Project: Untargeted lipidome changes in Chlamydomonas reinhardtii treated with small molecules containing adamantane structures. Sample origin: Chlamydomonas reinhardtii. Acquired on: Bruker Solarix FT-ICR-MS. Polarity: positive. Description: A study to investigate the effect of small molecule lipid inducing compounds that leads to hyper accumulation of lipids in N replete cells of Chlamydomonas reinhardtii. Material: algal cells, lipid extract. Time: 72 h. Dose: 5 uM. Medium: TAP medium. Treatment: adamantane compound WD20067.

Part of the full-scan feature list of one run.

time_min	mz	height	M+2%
22.67	1936.315	5.9e6	-
22.67	780.500	3.7e6	-
22.67	807.480	3.6e6	-
22.67	1655.413	3.6e6	-
22.68	1528.973	5.0e6	58
22.68	965.541	2.4e6	-
22.68	995.576	2.2e6	-
22.69	1518.907	2.4e6	-
22.69	453.776	1.9e6	-
22.69	834.513	1.9e6	-
22.70	1670.809	3.6e6	-
22.70	808.575	2.4e6	-
22.70	1670.668	1.8e6	-
22.71	780.519	5.2e6	-
22.71	763.494	3.4e6	-
22.71	363.237	2.9e6	-
22.71	763.471	2.8e6	-
22.71	1632.958	1.9e6	-
22.72	726.412	7.4e6	13
22.72	1669.396	2.1e6	87
22.72	808.523	2.1e6	-
22.74	1669.928	8.1e6	82
22.74	1944.716	2.9e6	-
22.74	780.402	2.6e6	-
22.74	967.587	1.9e6	-
22.75	781.488	2.0e6	-
22.75	926.414	2.0e6	-
22.76	726.460	7.4e6	15
22.76	967.544	3.1e6	-
22.77	792.509	1.8e6	-
22.79	925.501	4.0e6	-
22.79	993.472	2.0e6	-
22.80	1940.534	4.8e6	-
22.80	1944.746	2.9e6	-
22.80	649.469	2.8e6	-
22.80	649.940	2.3e6	-
22.80	752.479	1.8e6	-
22.81	1936.341	6.0e6	-
22.81	1932.166	5.4e6	-
22.81	453.784	3.2e6	-
22.81	1817.682	2.1e6	-
22.82	454.249	6.2e6	-
22.83	925.411	2.8e6	-
22.83	752.503	2.4e6	-
22.83	994.578	1.9e6	-
22.85	1928.009	4.3e6	-
22.85	1923.871	3.0e6	-
22.85	752.528	2.9e6	-
22.86	454.719	5.3e6	-
22.86	809.568	4.0e6	-
22.86	1657.423	3.0e6	82
22.86	1523.963	2.2e6	65
22.87	837.597	2.7e6	-
22.87	810.590	2.2e6	-
22.87	773.499	2.2e6	-
22.87	589.473	2.1e6	-
22.88	992.575	4.2e6	-
22.88	809.506	2.1e6	-
22.88	792.578	2.1e6	-
22.88	649.968	2.1e6	-
22.89	384.267	5.9e6	-
22.89	810.565	3.6e6	-
22.89	302.503	3.2e6	-
22.89	1518.569	2.7e6	49
22.89	589.445	2.2e6	-
22.89	809.441	1.9e6	-
22.90	836.593	5.3e6	-
22.90	794.526	4.6e6	-
22.90	809.539	4.6e6	-
22.90	453.794	3.9e6	-
22.90	793.554	2.4e6	-
22.91	1813.294	4.5e6	-
22.91	1512.975	2.5e6	-
22.92	573.477	2.0e6	-
22.93	1815.614	5.4e6	-
22.93	770.435	4.1e6	-
22.93	302.489	3.4e6	-
22.93	454.737	2.5e6	-
22.93	836.553	2.2e6	-
22.95	762.510	6.1e6	-
22.95	1936.328	6.0e6	-
22.95	1927.994	4.4e6	-
22.95	907.214	3.5e6	-
22.95	810.539	2.4e6	-
22.95	1651.399	2.2e6	75
22.95	1817.605	1.9e6	-
22.96	762.465	3.9e6	-
22.96	762.398	2.6e6	-
22.97	795.536	6.2e6	-
22.97	1817.307	2.2e6	-
22.97	792.548	1.9e6	-
22.98	763.514	3.0e6	-
22.98	454.296	2.6e6	-
23.00	992.472	2.5e6	-
23.01	940.521	7.4e6	-
23.01	908.283	6.0e6	23
23.01	939.350	4.5e6	39
23.01	1556.966	1.9e6	-
23.02	1718.840	4.0e6	-
23.02	1562.997	2.5e6	62
